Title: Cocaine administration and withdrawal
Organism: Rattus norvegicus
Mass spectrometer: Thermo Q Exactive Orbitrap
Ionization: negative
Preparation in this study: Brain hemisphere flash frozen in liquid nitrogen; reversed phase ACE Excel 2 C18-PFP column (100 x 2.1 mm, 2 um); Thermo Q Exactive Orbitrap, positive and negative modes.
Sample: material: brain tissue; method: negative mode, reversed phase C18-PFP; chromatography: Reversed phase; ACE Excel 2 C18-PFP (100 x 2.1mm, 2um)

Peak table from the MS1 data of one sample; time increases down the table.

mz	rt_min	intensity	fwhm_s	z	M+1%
463.3	5.26	1.3e4	5	-	-
887.3	5.26	1.2e4	3	-	-
205.2	5.26	1.2e4	3	-	-
433.3	5.26	1.2e4	4	-	-
864.1	5.26	1.1e4	3	-	-
674.7	5.26	1.1e4	4	-	-
369.5	5.26	1.1e4	5	-	-
546.1	5.26	9.3e3	4	-	-
778.1	5.26	9.0e3	3	-	-
686.1	5.26	8.9e3	5	-	-
693.6	5.26	7.7e3	3	-	-
95.0	5.26	7.2e3	13	-	-
644.6	5.26	6.8e3	2	-	-
359.3	5.26	2.7e4	3	1	34
567.4	5.26	2.5e4	2	-	-
901.3	5.26	1.9e4	5	-	-
671.0	5.26	1.3e4	4	-	-
472.4	5.26	1.2e4	4	-	-
351.3	5.26	1.2e4	6	1	35
722.3	5.26	1.2e4	2	-	-
141.1	5.26	9.0e3	2	-	-
460.5	5.26	8.3e3	6	-	-
730.4	5.26	8.1e3	6	-	-
891.8	5.26	7.5e3	2	-	-
846.5	5.26	7.4e3	4	-	-
824.4	5.26	6.3e3	5	-	-
845.9	5.26	5.7e3	3	-	-
415.1	5.27	3.1e4	2	-	-
630.8	5.27	2.6e4	2	-	-
447.5	5.27	1.8e4	2	-	-
384.0	5.27	1.6e4	3	-	-
744.8	5.27	1.4e4	2	-	-
527.0	5.27	1.4e4	3	-	-
949.7	5.27	1.3e4	3	-	-
564.5	5.27	1.3e4	5	-	-
393.3	5.27	1.3e4	4	-	-
945.6	5.27	9.4e3	2	-	-
760.4	5.27	9.0e3	6	-	-
529.7	5.27	8.6e3	3	-	-
845.4	5.27	8.4e3	4	-	-
834.5	5.27	7.8e3	5	-	-
155.1	5.27	7.4e3	8	-	-
721.5	5.27	7.1e3	3	-	-
678.7	5.27	7.0e3	3	-	-
954.7	5.27	6.8e3	2	-	-
135.0	5.27	6.3e3	4	-	-
886.4	5.27	5.8e3	2	-	-
862.3	5.28	3.0e4	7	-	-
939.1	5.28	2.6e4	6	1	43
309.3	5.28	2.6e4	2	-	-
383.2	5.28	2.0e4	2	-	-
394.3	5.28	1.7e4	3	-	-
416.2	5.28	1.5e4	4	-	-
897.0	5.28	1.4e4	3	-	-
689.5	5.28	1.2e4	5	-	-
371.2	5.28	1.1e4	3	-	-
853.3	5.28	9.4e3	2	-	-
512.2	5.28	8.8e3	4	-	-
960.5	5.28	8.4e3	2	-	-
852.2	5.28	7.7e3	9	-	-
850.4	5.28	7.1e3	3	-	-
759.1	5.28	7.1e3	6	-	-
837.2	5.28	6.3e3	8	-	-
951.3	5.28	4.3e4	3	1	54
542.3	5.28	4.1e4	2	1	45
394.8	5.28	4.0e4	3	-	-
928.4	5.28	3.7e4	2	1	63
269.2	5.28	3.1e4	3	-	-
716.6	5.28	3.0e4	3	-	-
257.3	5.28	2.8e4	4	-	-
502.3	5.28	1.8e4	3	-	-
642.8	5.28	1.8e4	2	-	-
931.3	5.28	1.7e4	2	1	34
471.1	5.28	1.4e4	3	-	-
647.6	5.28	1.4e4	2	-	-
681.1	5.28	1.1e4	3	-	-
916.1	5.28	1.1e4	3	-	-
377.2	5.28	1.1e4	2	-	-
679.7	5.28	9.1e3	3	-	-
372.9	5.29	4.4e4	3	-	-
639.1	5.29	3.2e4	2	1	44
285.1	5.29	2.7e4	3	-	-
682.2	5.29	2.5e4	3	-	-
502.9	5.29	2.4e4	4	-	-
904.4	5.29	2.3e4	3	-	-
645.5	5.29	2.0e4	3	-	-
719.7	5.29	1.3e4	3	-	-
511.4	5.29	1.1e4	5	-	-
834.1	5.29	1.1e4	1	-	-
974.1	5.29	8.2e3	5	-	-
828.6	5.29	7.9e3	2	-	-
85.0	5.29	7.0e3	4	-	-
661.2	5.29	3.2e4	2	-	-
672.3	5.29	2.9e4	1	-	-
905.3	5.29	2.3e4	3	-	-
422.5	5.29	2.1e4	1	-	-
927.3	5.29	2.1e4	1	-	-
443.3	5.29	1.7e4	5	-	-
584.2	5.29	1.7e4	3	-	-
702.6	5.29	1.7e4	2	-	-
666.8	5.29	1.5e4	3	-	-
375.3	5.29	1.4e4	2	-	-
882.6	5.29	1.2e4	4	-	-
907.0	5.29	1.0e4	1	-	-
884.8	5.29	9.1e3	5	-	-
724.2	5.29	8.9e3	5	-	-
492.4	5.29	8.8e3	1	-	-
700.7	5.29	8.6e3	2	-	-
861.3	5.30	3.5e4	7	-	-
470.2	5.30	3.3e4	2	-	-
450.3	5.30	2.3e4	1	1	38
671.4	5.30	1.4e4	4	-	-
874.1	5.30	1.4e4	2	-	-
804.4	5.30	1.3e4	1	-	-
884.1	5.30	1.1e4	2	-	-
161.1	5.30	7.8e3	2	-	-
646.7	5.31	4.4e4	4	-	-
319.1	5.31	3.5e4	2	-	-
415.0	5.31	3.0e4	2	-	-
655.5	5.31	3.0e4	3	-	-
608.2	5.31	2.9e4	3	-	-
870.3	5.31	1.9e4	2	-	-
627.3	5.31	1.7e4	2	-	-
449.5	5.31	1.7e4	2	-	-
389.1	5.31	1.4e4	3	-	-
367.3	5.31	6.6e3	3	-	-
903.4	5.31	2.9e4	2	-	-
728.6	5.31	2.2e4	3	-	-
749.3	5.31	1.8e4	2	-	-
779.1	5.31	1.8e4	2	-	-
526.3	5.31	1.1e4	3	-	-
289.1	5.32	4.3e4	3	-	-
295.4	5.32	3.9e4	2	-	-
559.6	5.32	3.8e4	3	-	-
360.4	5.32	3.6e4	2	-	-
591.1	5.32	2.6e4	2	-	-
944.1	5.32	2.5e4	3	-	-
940.8	5.32	2.4e4	3	-	-
386.0	5.32	2.4e4	3	-	-
702.4	5.32	2.3e4	5	-	-
167.1	5.32	1.7e4	2	-	-
926.2	5.32	1.6e4	2	-	-
993.2	5.32	1.6e4	2	-	-
89.0	5.32	1.2e4	7	-	-
684.9	5.32	1.2e4	4	-	-
919.1	5.33	4.3e4	2	-	-
403.4	5.33	3.7e4	3	-	-
361.1	5.33	2.4e4	2	-	-
947.5	5.33	2.3e4	3	-	-
936.5	5.33	1.4e4	2	-	-
459.4	5.33	8.8e3	5	-	-
858.7	5.33	3.5e4	6	-	-
717.9	5.33	3.4e4	2	-	-
409.0	5.33	3.3e4	3	-	-
527.4	5.33	3.1e4	2	-	-
897.2	5.33	3.0e4	2	-	-
391.4	5.33	2.6e4	3	-	-
819.0	5.33	2.5e4	3	-	-
121.0	5.33	2.3e4	2	-	-
221.2	5.33	2.1e4	3	-	-
535.2	5.33	1.9e4	3	-	-
417.4	5.33	1.6e4	4	-	-
447.4	5.34	4.4e4	3	-	-
861.8	5.34	4.1e4	9	-	-
734.3	5.34	4.0e4	2	-	-
893.5	5.34	3.8e4	3	-	-
859.5	5.34	3.2e4	7	-	-
404.3	5.34	3.0e4	4	-	-
843.2	5.34	2.9e4	2	-	-
683.1	5.34	2.7e4	2	-	-
113.0	5.34	2.1e4	3	-	-
501.0	5.34	2.1e4	3	-	-
143.1	5.34	1.6e4	3	-	-
698.5	5.35	4.3e4	5	-	-
945.3	5.35	4.1e4	3	-	-
359.2	5.35	3.1e4	2	-	-
575.4	5.35	2.2e4	5	-	-
718.7	5.35	3.4e4	4	-	-
613.5	5.35	2.4e4	6	-	-
441.2	5.35	1.5e4	4	-	-
457.3	5.36	2.5e4	3	-	-
649.7	5.36	2.3e4	6	-	-
672.5	5.36	2.1e4	3	-	-
389.2	5.37	3.2e4	2	-	-
740.5	5.37	2.0e4	3	-	-
777.2	5.37	1.4e4	3	-	-
138.0	5.37	1.4e4	3	-	-
760.4	5.37	4.4e4	1	-	-
517.1	5.37	4.1e4	5	-	-
470.7	5.37	4.1e4	2	-	-
671.1	5.37	3.4e4	2	-	-
307.3	5.37	3.4e4	5	-	-
526.3	5.37	3.4e4	3	-	-
173.1	5.37	3.0e4	2	-	-
363.9	5.37	2.7e4	4	-	-
549.9	5.37	2.5e4	2	-	-
712.7	5.38	3.8e4	2	-	-
471.2	5.38	3.7e4	3	-	-
877.8	5.38	3.4e4	3	-	-
566.0	5.38	3.2e4	3	-	-
